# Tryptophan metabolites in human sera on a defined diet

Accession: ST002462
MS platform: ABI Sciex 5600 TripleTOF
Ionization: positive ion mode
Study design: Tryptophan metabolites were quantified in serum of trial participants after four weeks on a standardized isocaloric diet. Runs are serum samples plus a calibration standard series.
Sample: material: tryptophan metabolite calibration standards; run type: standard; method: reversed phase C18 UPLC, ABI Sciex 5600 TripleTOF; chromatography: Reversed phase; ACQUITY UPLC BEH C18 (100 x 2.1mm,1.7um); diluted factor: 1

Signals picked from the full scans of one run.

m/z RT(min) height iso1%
383.344 0.31 2.5e2 -
225.284 0.39 5.8e2 -
391.334 0.39 4.8e2 -
445.181 0.39 3.8e2 -
260.919 0.39 3.2e2 -
193.143 0.39 3.0e2 -
271.297 0.39 2.9e2 -
116.985 0.39 2.4e2 -
56.968 0.62 1.0e3 -
61.012 0.62 4.4e2 -
161.028 0.65 1.5e3 -
84.966 0.65 1.4e3 -
219.923 0.65 4.2e2 -
275.923 0.65 3.1e2 -
110.018 0.65 3.1e2 -
184.905 0.65 3.0e2 -
163.957 0.65 2.7e2 -
149.967 0.65 2.7e2 -
125.998 0.65 2.6e2 -
225.939 0.65 2.4e2 -
465.504 0.73 4.5e2 -
391.333 0.73 4.0e2 -
371.148 0.81 7.9e2 -
134.130 0.81 6.9e2 -
115.974 0.81 6.7e2 -
135.958 0.81 5.0e2 -
258.918 0.81 4.3e2 -
171.016 0.81 4.3e2 -
239.117 0.81 2.9e2 -
173.097 0.81 2.6e2 -
172.011 0.81 2.5e2 -
101.949 0.81 2.4e2 -
182.082 0.81 2.4e2 -
165.080 0.81 2.4e2 -
180.106 0.92 1.3e3 12
195.934 0.96 2.2e3 -
208.967 0.96 1.2e3 -
236.966 0.96 9.9e2 -
167.935 0.96 5.5e2 -
286.956 0.96 4.0e2 -
196.933 0.96 3.3e2 -
213.946 0.96 2.5e2 -
190.954 1.00 9.0e2 -
225.984 1.00 3.0e2 -
160.092 1.04 7.4e3 -
191.102 1.04 1.6e3 -
162.072 1.04 7.2e2 -
193.117 1.04 3.1e2 -
351.348 1.04 3.1e2 -
187.080 1.04 2.7e2 -
341.136 1.08 2.5e2 -
172.996 1.11 4.0e2 -
142.980 1.11 3.8e2 -
125.977 1.11 2.8e2 -
185.116 1.11 2.6e2 -
158.019 1.11 2.6e2 -
122.108 1.15 1.3e3 -
79.027 1.19 9.0e4 7
64.002 1.19 1.3e4 -
195.970 1.19 7.8e3 12
223.969 1.19 6.2e3 -
178.965 1.19 4.4e3 -
61.014 1.19 3.6e3 -
150.966 1.19 3.0e3 -
134.968 1.19 2.0e3 -
98.003 1.19 1.9e3 -
133.961 1.19 1.5e3 -
101.011 1.19 1.3e3 -
167.971 1.19 1.3e3 -
78.783 1.19 1.3e3 -
241.016 1.19 1.0e3 -
162.990 1.19 9.3e2 -
180.964 1.19 9.2e2 -
65.998 1.19 8.1e2 -
225.035 1.19 5.0e2 -
145.000 1.23 1.5e3 -
149.958 1.23 9.6e2 -
90.490 1.23 6.5e2 -
161.960 1.23 5.9e2 -
155.197 1.23 4.1e2 -
139.013 1.23 3.2e2 -
128.079 1.23 2.8e2 -
143.049 1.23 2.6e2 -
55.012 1.46 2.7e2 -
353.361 1.50 7.9e2 -
341.136 1.50 6.2e2 -
219.200 1.50 4.9e2 -
262.887 1.50 4.4e2 -
196.908 1.50 4.4e2 -
351.351 1.50 3.4e2 -
260.968 1.50 3.3e2 -
195.139 1.50 3.1e2 -
182.980 1.50 3.0e2 -
245.915 1.50 2.9e2 -
155.194 1.50 2.6e2 -
184.905 1.50 2.6e2 -
383.342 1.50 2.6e2 -
371.365 1.50 2.4e2 -
191.956 1.50 2.4e2 -
352.357 1.88 2.7e3 -
145.944 1.88 2.1e3 -
97.975 1.88 1.2e3 -
353.362 1.88 1.1e3 24
141.973 1.88 1.1e3 -
157.983 1.88 1.0e3 -
186.078 1.88 9.8e2 -
129.082 1.88 8.2e2 -
162.014 1.88 8.0e2 13
225.284 1.88 7.2e2 -
391.334 1.88 4.7e2 -
465.505 1.88 4.3e2 -
335.166 1.88 4.0e2 -
217.131 1.88 3.9e2 -
171.016 1.88 3.9e2 -
351.349 1.88 3.8e2 -
155.098 1.88 3.6e2 -
187.079 1.88 3.3e2 -
111.971 1.88 3.3e2 -
372.150 1.88 3.3e2 -
271.296 1.88 2.7e2 -
367.349 1.88 2.7e2 -
255.263 1.88 2.6e2 -
135.057 1.88 2.5e2 -
355.114 1.88 2.4e2 -
215.997 1.88 2.3e2 -
185.004 2.11 2.9e2 -
192.087 2.15 3.7e3 12
209.115 2.15 3.6e3 17
136.088 2.15 8.7e2 -
94.073 2.15 7.2e2 -
146.074 2.15 5.3e2 -
120.056 2.15 2.6e2 -
262.889 2.19 4.3e2 -
134.081 2.19 2.5e2 -
159.061 2.19 2.5e2 -
195.934 2.26 1.2e3 -
217.885 2.30 2.6e2 -
117.946 2.42 2.1e3 11
113.973 2.42 9.0e2 -
313.181 2.42 3.4e2 -
275.923 2.42 3.3e2 -
384.351 2.42 3.2e2 -
223.933 2.42 2.6e2 -
235.197 2.42 2.4e2 -
144.095 2.53 1.1e4 14
138.992 2.57 3.0e2 -
209.963 2.57 2.4e2 -
180.085 2.61 2.5e2 -
89.947 2.65 2.2e3 -
186.977 2.65 9.8e2 -
94.973 2.65 4.2e2 -
258.917 2.65 4.2e2 -
279.125 2.65 3.3e2 -
220.137 2.65 2.7e2 -
195.142 2.65 2.4e2 -
152.085 2.65 2.3e2 -
205.109 2.69 3.4e2 -
55.011 2.69 3.0e2 -
96.969 2.72 5.4e3 -
158.978 2.72 4.6e3 15
130.979 2.72 4.2e3 -
161.029 2.72 5.3e2 -
217.130 2.72 5.1e2 -
177.001 2.72 4.2e2 -
140.001 2.72 4.1e2 -
129.983 2.72 3.5e2 -
246.891 2.72 3.4e2 -
117.969 2.72 3.2e2 -
185.003 2.72 3.1e2 -
163.957 2.72 2.5e2 -
223.933 2.80 2.3e2 -
69.998 2.84 3.0e2 -
203.075 2.88 2.6e2 -
172.998 2.88 2.4e2 -
155.098 2.95 4.3e2 -
162.991 2.95 2.9e2 -
303.921 2.95 2.5e2 -
465.507 3.61 6.0e2 -
149.108 3.61 3.7e2 -
243.914 3.61 3.3e2 -
358.245 3.61 3.1e2 -
327.117 3.61 2.8e2 -
341.139 3.61 2.7e2 -
234.009 3.61 2.6e2 -
367.350 3.61 2.5e2 -
191.956 3.61 2.4e2 -
128.963 3.64 7.7e2 -
69.999 3.64 3.2e2 -
239.176 3.64 2.4e2 -
261.164 3.68 4.4e2 -
206.046 3.68 3.8e2 -
303.923 3.68 3.1e2 -
128.082 3.68 2.7e2 -
90.514 3.68 2.7e2 -
69.999 3.95 2.5e2 -
84.966 4.33 4.0e2 -
305.195 4.33 3.2e2 -
146.074 4.37 2.7e2 -
258.917 4.56 3.0e2 -
279.191 4.60 2.4e2 -
351.351 4.64 4.1e2 -
87.951 4.64 3.3e2 -
465.508 4.64 3.3e2 -
234.009 4.64 3.1e2 -
235.197 4.64 3.0e2 -
194.139 4.64 2.6e2 -
206.068 4.95 2.9e3 18
178.068 4.95 2.4e2 -
220.049 4.99 7.1e2 -
69.999 5.06 3.5e2 -
112.966 5.10 2.9e3 -
352.356 5.10 1.2e3 -
157.982 5.10 1.1e3 -
100.965 5.10 7.9e2 -
149.038 5.10 6.9e2 -
335.168 5.10 5.9e2 -
215.150 5.10 5.5e2 -
371.150 5.10 4.5e2 -
465.503 5.10 4.3e2 -
225.985 5.10 4.1e2 -
223.932 5.10 3.4e2 -
217.887 5.10 3.2e2 -
235.198 5.10 2.8e2 -
209.958 5.10 2.7e2 -
262.888 5.10 2.7e2 -
225.284 5.10 2.7e2 -
313.182 5.10 2.7e2 -
234.119 5.10 2.5e2 -
199.129 5.10 2.4e2 -
109.111 5.10 2.4e2 -
195.102 5.18 7.7e3 22
167.104 5.18 5.5e2 -
335.169 5.18 3.9e2 -
205.109 5.18 2.9e2 -
137.075 5.18 2.7e2 -
162.072 5.22 9.5e3 18
144.059 5.25 6.0e2 -
190.071 5.29 5.4e3 22
143.973 5.33 7.2e2 -
136.075 5.33 6.0e2 -
118.097 5.33 5.1e2 -
167.935 5.33 3.1e2 -
275.922 5.33 2.7e2 -
126.981 5.41 4.8e2 -
279.127 5.41 3.1e2 -
172.996 5.41 2.4e2 -
175.995 5.64 5.7e2 -
159.979 5.64 5.6e2 -
140.002 5.64 3.1e2 -
132.078 5.64 2.8e2 -
358.246 5.64 2.4e2 -
118.949 5.64 2.4e2 -
53.017 5.68 4.3e2 -
55.011 5.68 3.0e2 -
84.004 5.68 2.7e2 -
234.008 5.71 5.5e2 -
134.073 5.75 7.5e3 -
413.324 6.10 3.2e2 -
186.242 6.17 8.6e2 -
218.048 6.25 4.7e2 19
206.105 6.44 4.2e3 -
130.078 6.44 2.6e3 -
239.117 6.44 6.9e2 14
146.075 6.44 5.4e2 -
171.120 6.48 3.0e2 -
236.196 6.56 6.4e2 20
262.892 6.56 4.5e2 -
258.917 6.56 3.2e2 -
205.110 6.56 3.2e2 -
392.337 6.56 2.8e2 -
209.963 6.56 2.8e2 -
371.151 6.56 2.7e2 27
336.171 6.56 2.6e2 -
218.953 6.56 2.6e2 -
114.102 6.56 2.5e2 -
279.193 6.56 2.5e2 -
162.072 6.63 3.3e3 -
236.967 6.63 6.2e2 -
220.206 6.63 3.3e2 -
275.922 6.63 2.8e2 -
181.105 6.63 2.7e2 -
119.080 6.63 2.5e2 -
241.132 6.67 4.9e2 18
391.335 6.67 2.3e2 -
146.075 6.75 6.9e3 17
118.076 6.75 1.7e3 -
251.215 7.02 2.7e2 -
352.357 7.09 1.3e3 -
273.200 7.09 7.7e2 -
208.967 7.09 6.5e2 -
97.972 7.09 6.4e2 -
190.955 7.09 5.6e2 -
239.118 7.09 4.9e2 -
175.996 7.09 4.1e2 -
229.167 7.09 3.9e2 -
128.982 7.09 3.9e2 -
199.117 7.09 3.6e2 -
241.134 7.09 3.4e2 -
140.083 7.09 3.3e2 -
225.985 7.09 3.3e2 -
101.973 7.09 3.3e2 -
358.246 7.09 3.1e2 -
245.883 7.09 3.0e2 -
207.973 7.09 2.9e2 -
149.059 7.09 2.8e2 -
195.123 7.09 2.7e2 -
327.120 7.09 2.6e2 -
212.906 7.09 2.5e2 -
129.082 7.09 2.5e2 -
123.093 7.09 2.4e2 -
261.160 7.09 2.4e2 -
218.046 7.09 2.4e2 -
84.003 7.13 2.6e2 -
150.099 7.21 4.6e2 -
279.127 7.25 3.0e2 -
139.125 7.25 2.5e2 -
130.077 7.29 4.0e3 -
97.975 7.29 7.5e2 -
146.075 7.29 3.5e2 -
185.135 7.32 6.9e2 -
148.091 7.36 1.5e4 -
138.994 7.48 2.8e2 -
220.137 7.48 2.7e2 -
234.009 7.48 2.5e2 -
243.913 7.48 2.5e2 -
55.012 7.67 3.1e2 -
300.180 7.71 6.6e2 -
391.333 7.71 5.0e2 -
257.166 7.71 4.9e2 -
236.195 7.71 3.9e2 -
142.980 7.71 3.4e2 -
205.109 7.71 3.1e2 -
353.361 7.71 2.7e2 -
130.062 7.75 3.1e2 -
183.098 7.78 3.5e2 -
215.151 7.86 2.4e2 -
243.913 7.98 2.7e2 -
115.975 8.01 1.2e3 -
225.986 8.01 3.7e2 -
341.136 8.01 3.5e2 -
209.109 8.01 3.0e2 -
219.199 8.01 3.0e2 -
110.069 8.01 2.9e2 -
171.015 8.01 2.7e2 -
193.144 8.01 2.6e2 -
124.098 8.01 2.6e2 -
129.064 8.01 2.6e2 -
194.140 8.01 2.6e2 -
176.994 8.01 2.4e2 -
198.170 8.17 4.9e2 -
213.135 8.17 3.1e2 -
171.083 8.28 7.6e2 -
335.168 8.28 5.7e2 -
313.184 8.28 3.3e2 -
371.148 8.28 2.5e2 -
331.252 8.40 2.9e2 -
153.107 8.59 2.5e2 -
190.107 8.63 2.8e3 -
130.077 8.63 2.1e3 -
189.099 8.66 7.1e2 -
246.272 8.70 4.5e2 -
352.357 8.74 7.4e2 34
142.980 8.74 4.5e2 -
118.097 8.74 4.4e2 -
161.029 8.74 3.8e2 -
225.136 8.74 3.3e2 -
97.962 8.74 3.0e2 -
251.157 8.74 3.0e2 -
236.968 8.74 3.0e2 -
341.138 8.74 3.0e2 -
243.912 8.74 2.7e2 -
162.014 8.74 2.6e2 -
275.922 8.74 2.5e2 -
371.152 8.74 2.5e2 -
145.969 8.82 2.8e2 -
236.966 8.97 3.7e2 -
279.127 8.97 2.7e2 -
124.976 9.01 1.2e3 -
80.055 9.09 6.6e2 -
71.934 9.09 4.9e2 -
222.171 9.09 3.0e2 -
215.151 9.12 4.2e2 -
235.197 9.12 3.6e2 -
124.051 9.12 3.3e2 -
234.118 9.12 2.4e2 -
149.107 9.12 2.4e2 -
97.963 9.20 3.7e2 -
117.970 9.20 3.5e2 -
313.183 9.20 3.2e2 -
123.066 9.20 2.9e2 -
193.142 9.20 2.4e2 -
169.105 9.20 2.4e2 -
119.097 9.24 6.3e2 -
97.974 9.24 5.8e2 -
69.999 9.28 5.5e2 -
140.083 9.28 3.7e2 -
315.217 9.43 5.9e2 -
335.167 9.43 5.5e2 -
55.937 9.47 5.4e2 -
84.003 9.47 3.4e2 -
